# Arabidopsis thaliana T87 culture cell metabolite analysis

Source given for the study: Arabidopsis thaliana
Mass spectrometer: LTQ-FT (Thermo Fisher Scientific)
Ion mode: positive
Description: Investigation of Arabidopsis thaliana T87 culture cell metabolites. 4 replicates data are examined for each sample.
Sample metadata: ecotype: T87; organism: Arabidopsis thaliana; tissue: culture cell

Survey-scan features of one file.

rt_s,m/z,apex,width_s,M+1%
1060,295.268,1.0e4,8,-
1060,223.449,6.4e3,5,-
1060,223.452,6.1e3,11,-
1061,393.585,1.4e4,11,-
1061,250.209,6.6e3,6,-
1061,322.295,4.3e3,13,-
1064,266.233,1.6e4,7,-
1065,271.188,1.5e4,13,-
1066,393.083,4.5e3,7,-
1067,224.185,5.5e3,9,-
1068,267.235,4.6e3,9,-
1069,249.208,1.0e4,6,-
1072,250.209,5.8e3,5,-
1073,224.185,4.3e3,9,-
1073,294.273,3.4e3,13,-
1074,295.267,1.7e4,7,-
1078,498.180,9.2e3,12,-
1079,252.217,2.2e4,43,-
1081,271.188,9.6e3,11,-
1082,408.114,8.2e3,18,-
1083,413.135,7.0e3,9,-
1084,413.142,3.5e4,9,21
1085,372.111,1.1e4,16,-
1086,703.834,1.4e4,9,71
1087,223.448,7.9e3,22,-
1087,347.660,7.1e3,4,-
1088,706.312,1.8e4,8,44
1089,647.289,1.2e4,8,-
1089,305.156,9.7e3,8,-
1090,300.201,1.6e4,8,-
1090,328.229,1.2e4,13,-
1090,295.267,1.1e4,5,-
1091,609.099,5.7e3,7,-
1092,300.201,1.4e4,10,-
1092,207.159,7.9e3,13,-
1093,305.157,7.5e3,5,-
1093,223.449,5.5e3,20,-
1094,300.202,1.1e4,8,-
1094,271.188,1.1e4,14,-
1096,249.206,2.9e4,5,-
1096,283.175,7.9e3,15,-
1097,295.267,1.5e4,13,-
1097,329.237,8.9e3,6,-
1100,250.209,5.5e3,9,-
1102,266.232,2.0e4,18,-
1102,732.272,1.8e4,9,-
1104,737.227,1.0e4,10,-
1106,271.188,1.1e4,15,-
1108,295.267,1.5e4,4,-
1109,1207.895,2.3e4,8,155
1109,223.451,5.9e3,11,-
1111,715.303,1.5e4,8,160
1111,593.804,1.3e4,8,-
1111,712.363,9.3e3,8,-
1113,250.209,7.4e3,5,-
1113,261.144,6.5e3,10,-
1116,436.342,6.4e3,13,-
1121,224.186,4.3e3,7,-
1123,207.159,7.4e3,14,-
1124,1141.748,1.4e4,4,-
1124,356.093,5.8e3,8,-
1125,1141.997,1.4e4,5,-
1126,244.081,1.8e4,14,-
1127,294.265,5.1e4,8,-
1127,1140.996,7.9e3,7,-
1128,356.098,3.3e4,18,-
1128,204.086,8.2e3,17,-
1129,266.232,2.0e4,12,-
1129,227.055,1.5e4,6,-
1129,372.111,1.0e4,7,-
1130,249.206,3.7e4,13,-
1130,357.101,6.5e3,8,-
1133,205.097,2.1e4,5,-
1134,227.055,1.6e4,8,-
1135,205.097,3.5e4,7,-
1135,464.287,1.4e4,6,-
1136,205.098,1.7e4,6,-
1136,244.081,1.4e4,7,-
1137,431.145,2.4e4,9,-
1137,250.209,7.3e3,18,-
1138,774.579,2.9e4,7,-
1138,774.778,2.2e4,9,-
1139,774.979,2.2e4,5,-
1139,295.267,1.5e4,19,-
1139,223.451,1.4e4,21,-
1140,591.169,1.5e4,6,-
1141,365.121,2.5e4,9,-
1141,547.229,2.4e4,8,-
1141,533.213,1.2e4,8,-
1142,360.165,2.3e4,9,-
1142,707.254,1.7e4,6,-
1142,266.234,1.2e4,7,-
1143,271.188,1.5e4,8,-
1143,688.282,1.2e4,6,-
1143,347.153,8.5e3,6,-
1144,660.251,1.1e4,7,-
1144,391.284,9.4e3,32,-
1146,346.150,3.5e4,11,-
1146,266.232,2.5e4,15,-
1147,323.073,1.4e4,8,-
1147,346.145,9.0e3,12,-
1150,556.240,1.4e4,5,-
1151,857.978,1.2e4,5,-
1152,294.265,5.3e4,5,-
1152,521.203,1.4e4,6,-
1152,223.451,8.8e3,4,-
1153,344.228,2.4e4,9,-
1153,618.204,4.5e4,10,-
1153,318.114,1.4e4,10,-
1153,372.254,1.0e4,11,-
1154,323.074,3.4e4,15,-
1154,249.206,3.4e4,16,-
1154,643.861,1.7e4,15,-
1154,271.187,1.6e4,6,-
1154,639.125,1.2e4,6,-
1154,349.184,1.2e4,8,-
1155,623.159,5.1e4,10,27
1155,344.228,2.3e4,6,-
1156,457.113,1.9e4,6,-
1156,643.987,1.5e4,11,-
1157,735.554,2.4e4,13,-
1157,619.207,1.4e4,8,-
1158,318.114,1.3e4,6,-
1158,643.737,1.3e4,15,-
1160,271.188,1.5e4,8,-
1160,207.159,5.2e3,9,-
1161,252.217,1.8e4,7,-
1162,295.264,3.4e3,5,-
1163,300.089,9.5e3,6,-
1165,266.232,2.1e4,32,-
1165,295.267,1.7e4,9,-
1165,386.091,9.4e3,8,-
1166,770.478,1.5e4,5,-
1166,224.185,6.3e3,11,-
1166,300.090,1.8e4,4,-
1168,249.207,1.2e4,9,-
1168,617.305,1.0e4,7,-
1172,295.267,1.6e4,24,-
1172,827.427,1.3e4,11,-
1172,402.191,1.0e4,6,-
1173,351.149,1.9e4,6,-
1173,523.218,1.7e4,7,-
1173,366.178,1.4e4,8,-
1173,730.329,1.2e4,6,-
1173,391.285,9.4e3,9,-
1173,351.146,8.8e3,7,-
1173,353.627,6.2e3,6,-
1174,521.203,3.6e4,19,-
1174,351.143,5.3e3,7,-
1177,271.188,1.3e4,15,-
1179,249.206,3.6e4,42,-
1179,295.268,1.4e4,6,-
1179,409.075,7.6e3,7,-
1180,387.092,2.0e4,15,-
1181,404.119,2.4e4,8,-
1182,561.195,1.0e4,13,-
1184,404.119,2.9e4,5,-
1184,296.131,9.8e3,4,-
1185,387.093,1.9e4,6,-
1185,440.149,1.3e4,9,-
1185,681.215,1.3e4,6,-
1186,556.240,3.0e4,22,-
1186,360.166,2.4e4,7,-
1186,637.261,2.1e4,8,-
1186,266.232,1.9e4,10,-
1187,833.334,1.9e4,7,-
1187,223.449,7.9e3,14,-
1189,295.126,2.9e4,8,-
1189,309.058,8.9e3,9,-
1191,266.232,2.2e4,21,-
1194,391.284,6.3e3,11,-
1195,640.261,3.2e4,5,20
1195,816.317,2.8e4,7,43
1195,252.214,7.6e3,34,-
1196,295.267,1.8e4,12,-
1196,903.278,1.2e4,7,-
1197,652.812,3.2e4,7,86
1197,645.217,1.6e4,5,-
1199,252.217,2.7e4,62,-
1202,223.447,8.7e3,7,-
1202,391.285,7.6e3,5,-
1203,294.267,1.2e4,7,-
1204,611.162,1.5e4,8,-
1204,207.159,8.7e3,9,-
1204,760.632,8.2e3,7,-
1206,416.286,3.9e4,7,-
1206,757.220,2.9e4,5,-
1206,388.255,2.3e4,8,-
1206,295.267,1.7e4,17,-
1206,520.333,1.4e4,10,-
1207,433.132,1.7e4,13,-
1207,411.150,1.5e4,15,-
1209,470.298,1.0e4,9,-
1210,1093.629,2.2e4,7,-
1210,1093.250,1.0e4,7,-
1211,1221.160,1.9e4,9,-
1212,1249.718,4.6e4,7,-
1212,428.177,4.3e4,16,23
1212,853.311,4.1e4,7,-
1212,1277.318,2.9e4,4,-
